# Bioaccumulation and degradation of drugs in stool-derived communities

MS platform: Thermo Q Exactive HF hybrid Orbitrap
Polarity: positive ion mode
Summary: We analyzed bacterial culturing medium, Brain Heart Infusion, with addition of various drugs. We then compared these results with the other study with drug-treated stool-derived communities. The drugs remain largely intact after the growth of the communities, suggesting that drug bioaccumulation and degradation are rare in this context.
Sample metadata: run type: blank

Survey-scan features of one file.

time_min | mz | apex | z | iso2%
2.99 | 98.5944 | 1.4e5 | - | -
2.99 | 226.0122 | 1.2e5 | - | -
2.99 | 107.1076 | 9.3e4 | - | -
2.99 | 139.9879 | 6.5e5 | - | -
2.99 | 576.3015 | 4.6e5 | 2 | -
2.99 | 236.9569 | 4.2e5 | - | -
2.99 | 141.9834 | 2.4e5 | - | -
2.99 | 276.1555 | 2.0e5 | - | -
2.99 | 248.1606 | 1.7e5 | - | -
2.99 | 243.1090 | 1.7e5 | - | -
2.99 | 142.9913 | 1.0e5 | - | -
2.99 | 338.5128 | 9.5e4 | - | -
2.99 | 208.6526 | 9.5e4 | 2 | -
2.99 | 145.9546 | 9.2e4 | - | -
2.99 | 160.9857 | 9.0e4 | - | -
2.99 | 161.9696 | 8.4e4 | - | -
2.99 | 293.9072 | 6.8e4 | - | -
2.99 | 125.9724 | 5.5e4 | - | -
2.99 | 111.0205 | 5.2e4 | - | -
2.99 | 270.1197 | 4.9e4 | - | -
2.99 | 116.9721 | 4.7e4 | - | -
2.99 | 126.0915 | 3.6e4 | - | -
3.00 | 143.9590 | 2.3e5 | - | -
3.00 | 238.9523 | 1.5e5 | - | -
3.00 | 263.9179 | 1.2e5 | - | -
3.00 | 188.9786 | 9.4e4 | - | -
3.00 | 315.8893 | 7.9e4 | - | -
3.00 | 287.2443 | 5.6e4 | - | -
3.00 | 134.0450 | 5.5e4 | - | -
3.00 | 195.9306 | 5.3e4 | - | -
3.00 | 171.1380 | 4.8e4 | - | -
3.00 | 162.9810 | 4.0e4 | - | -
3.01 | 507.2658 | 3.5e5 | 2 | -
3.01 | 232.1405 | 2.7e5 | - | -
3.01 | 333.1769 | 1.0e5 | - | -
3.01 | 238.9073 | 8.9e4 | - | -
3.01 | 313.8890 | 5.5e4 | - | -
3.01 | 153.0658 | 3.3e4 | - | -
3.01 | 382.8869 | 3.1e4 | - | -
3.02 | 204.1343 | 1.7e5 | - | -
3.02 | 290.1458 | 1.3e5 | - | -
3.02 | 327.6822 | 1.3e5 | - | -
3.02 | 132.1066 | 9.8e4 | - | -
3.02 | 275.1714 | 7.8e4 | - | -
3.02 | 205.1183 | 7.5e4 | - | -
3.02 | 118.0917 | 5.9e4 | - | -
3.02 | 377.1302 | 5.9e4 | - | -
3.02 | 105.0743 | 5.2e4 | - | -
3.02 | 277.1393 | 5.0e4 | - | -
3.02 | 397.2558 | 4.7e4 | - | -
3.02 | 158.9644 | 3.6e4 | - | -
3.02 | 303.1776 | 1.3e5 | - | -
3.02 | 262.1512 | 1.2e5 | - | -
3.02 | 338.8470 | 9.5e4 | - | -
3.02 | 164.9301 | 8.1e4 | - | -
3.02 | 404.2139 | 7.4e4 | - | -
3.02 | 289.1619 | 4.9e4 | - | -
3.02 | 155.1068 | 4.1e4 | - | -
3.02 | 318.1299 | 4.1e4 | - | -
3.02 | 179.1280 | 4.0e4 | - | -
3.03 | 234.1447 | 1.7e5 | - | -
3.03 | 261.1558 | 1.6e5 | - | -
3.03 | 262.1397 | 1.3e5 | - | -
3.03 | 223.0748 | 1.2e5 | - | -
3.03 | 218.1863 | 1.1e5 | - | -
3.03 | 132.1076 | 1.1e5 | - | -
3.03 | 245.2335 | 5.6e4 | - | -
3.03 | 133.0610 | 4.2e4 | - | -
3.03 | 186.0163 | 3.7e4 | - | -
3.03 | 104.1073 | 3.1e4 | - | -
3.03 | 142.0500 | 2.9e4 | - | -
3.04 | 259.1708 | 1.3e5 | 2 | -
3.04 | 591.2933 | 8.8e4 | - | -
3.04 | 517.3342 | 8.6e4 | - | -
3.04 | 332.9337 | 4.8e4 | - | -
3.04 | 188.1281 | 4.1e4 | - | -
3.04 | 152.1281 | 4.0e4 | - | -
3.04 | 228.0688 | 3.9e4 | - | -
3.04 | 79.0088 | 3.0e4 | - | -
3.04 | 129.1387 | 3.2e5 | - | -
3.04 | 112.1123 | 1.3e5 | - | -
3.04 | 147.1623 | 6.3e4 | - | -
3.04 | 227.2230 | 5.7e4 | - | -
3.04 | 266.1661 | 4.0e4 | - | -
3.05 | 309.1657 | 1.8e5 | - | -
3.05 | 89.1158 | 5.8e4 | - | -
3.05 | 515.2630 | 5.3e4 | - | -
3.05 | 97.0651 | 4.1e4 | - | -
3.05 | 198.1336 | 3.4e4 | - | -
3.06 | 312.1779 | 1.3e5 | - | -
3.06 | 491.7880 | 1.2e5 | 2 | -
3.06 | 259.6273 | 9.4e4 | - | -
3.06 | 349.1717 | 6.7e4 | - | -
3.06 | 373.1772 | 5.7e4 | - | -
3.06 | 140.9618 | 5.5e4 | - | -
3.06 | 98.0968 | 4.1e4 | - | -
3.06 | 284.1718 | 7.7e5 | 1 | -
3.06 | 316.1875 | 6.4e5 | 2 | -
3.06 | 86.0605 | 6.2e5 | - | -
3.06 | 181.9882 | 1.4e5 | - | -
3.06 | 380.2168 | 9.2e4 | - | -
3.06 | 485.9732 | 8.7e4 | 3 | -
3.06 | 156.5927 | 6.2e4 | - | -
3.06 | 196.1850 | 5.0e4 | - | -
3.06 | 132.0925 | 4.4e4 | - | -
3.07 | 91.0546 | 1.6e5 | - | -
3.07 | 132.0962 | 1.1e5 | - | -
3.07 | 226.0823 | 9.5e4 | - | -
3.07 | 138.0550 | 3.4e4 | - | -
3.07 | 245.1862 | 3.4e4 | - | -
3.08 | 100.0760 | 9.6e5 | - | -
3.08 | 234.9473 | 2.4e5 | - | -
3.08 | 77.0394 | 1.9e5 | - | -
3.08 | 142.9386 | 1.7e5 | - | -
3.08 | 152.1107 | 8.7e4 | - | -
3.08 | 346.2451 | 7.0e4 | - | -
3.08 | 60.0580 | 6.1e4 | - | -
3.08 | 236.9476 | 5.5e4 | - | -
3.08 | 268.1040 | 5.0e4 | - | -
3.08 | 198.2361 | 3.7e4 | - | -
3.08 | 202.9968 | 3.6e4 | - | -
3.09 | 261.9082 | 7.9e4 | - | -
3.09 | 412.2303 | 6.6e4 | - | -
3.09 | 313.8795 | 6.5e4 | - | -
3.09 | 125.1075 | 5.1e4 | - | -
3.09 | 216.6321 | 4.6e4 | - | -
3.09 | 251.1277 | 4.5e4 | - | -
3.09 | 273.6485 | 3.7e4 | - | -
3.09 | 174.0551 | 3.5e4 | - | -
3.09 | 303.2140 | 2.8e5 | 1 | -
3.09 | 166.1137 | 1.8e5 | - | -
3.09 | 110.0090 | 1.1e5 | - | -
3.09 | 128.0194 | 1.1e5 | - | -
3.09 | 187.6291 | 7.9e4 | - | -
3.09 | 327.0781 | 3.6e4 | - | -
3.09 | 202.6346 | 3.0e4 | - | -
3.10 | 275.2078 | 3.4e5 | - | -
3.10 | 322.1749 | 1.0e5 | - | -
3.10 | 196.1561 | 4.6e4 | - | -
3.10 | 196.1868 | 4.2e4 | - | -
3.11 | 266.6583 | 9.4e4 | - | -
3.11 | 296.9656 | 7.6e4 | - | -
3.11 | 308.2181 | 6.4e4 | - | -
3.11 | 356.2796 | 4.0e4 | - | -
3.11 | 169.0459 | 6.5e4 | - | -
3.11 | 255.9390 | 4.6e4 | - | -
3.11 | 96.0528 | 3.2e4 | - | -
3.12 | 97.9691 | 1.8e5 | - | -
3.12 | 216.1586 | 5.3e4 | - | -
3.12 | 192.1019 | 4.9e4 | - | -
3.12 | 174.9535 | 3.9e4 | - | -
3.12 | 107.0495 | 2.9e4 | - | -
3.13 | 380.2351 | 4.6e5 | 2 | -
3.13 | 132.1078 | 8.9e4 | - | -
3.13 | 160.1809 | 7.7e4 | - | -
3.13 | 220.6401 | 7.5e4 | - | -
3.13 | 131.1180 | 7.0e4 | - | -
3.13 | 132.1307 | 6.7e4 | - | -
3.13 | 155.1179 | 5.0e4 | - | -
3.13 | 209.0922 | 4.6e4 | - | -
3.13 | 163.1409 | 4.5e4 | - | -
3.13 | 147.1622 | 4.4e4 | - | -
3.13 | 339.8604 | 4.3e4 | - | -
3.13 | 335.1255 | 4.2e4 | - | -
3.13 | 60.0449 | 9.0e5 | - | -
3.13 | 151.0353 | 4.4e5 | 1 | 16
3.13 | 180.9898 | 2.5e5 | - | -
3.13 | 444.2646 | 9.9e4 | 2 | -
3.13 | 220.8911 | 8.2e4 | - | -
3.13 | 318.8869 | 4.5e4 | - | -
3.13 | 167.0816 | 4.5e4 | - | -
3.13 | 186.9562 | 3.3e4 | - | -
3.14 | 287.8889 | 2.0e5 | - | -
3.14 | 305.8995 | 1.3e5 | - | -
3.14 | 355.8763 | 1.1e5 | - | -
3.14 | 282.9105 | 4.7e4 | - | -
3.15 | 426.2229 | 8.2e5 | 2 | -
3.15 | 284.4845 | 2.4e5 | 3 | -
3.15 | 417.6640 | 1.0e5 | 2 | -
3.15 | 475.2657 | 1.0e5 | 3 | -
3.15 | 453.1826 | 7.3e4 | - | -
3.15 | 201.9911 | 6.6e4 | - | -
3.15 | 401.6951 | 6.1e4 | - | -
3.15 | 149.1172 | 4.8e4 | - | -
3.15 | 160.0970 | 4.6e4 | - | -
3.15 | 253.8257 | 3.3e4 | - | -
3.15 | 260.8054 | 5.6e5 | 3 | -
3.15 | 328.9154 | 2.4e5 | - | -
3.15 | 363.1721 | 5.4e4 | - | -
3.15 | 302.9159 | 4.5e4 | - | -
3.15 | 330.9160 | 4.2e4 | - | -
3.15 | 230.1613 | 3.4e4 | - | -
3.15 | 285.8937 | 3.4e4 | - | -
3.16 | 124.0970 | 6.7e4 | - | -
3.16 | 224.0118 | 5.6e4 | - | -
3.16 | 235.1186 | 4.3e4 | - | -
3.16 | 172.0969 | 4.1e4 | - | -
3.17 | 132.0963 | 1.2e5 | - | -
3.17 | 177.1485 | 6.4e4 | - | -
3.17 | 111.9686 | 5.2e4 | - | -
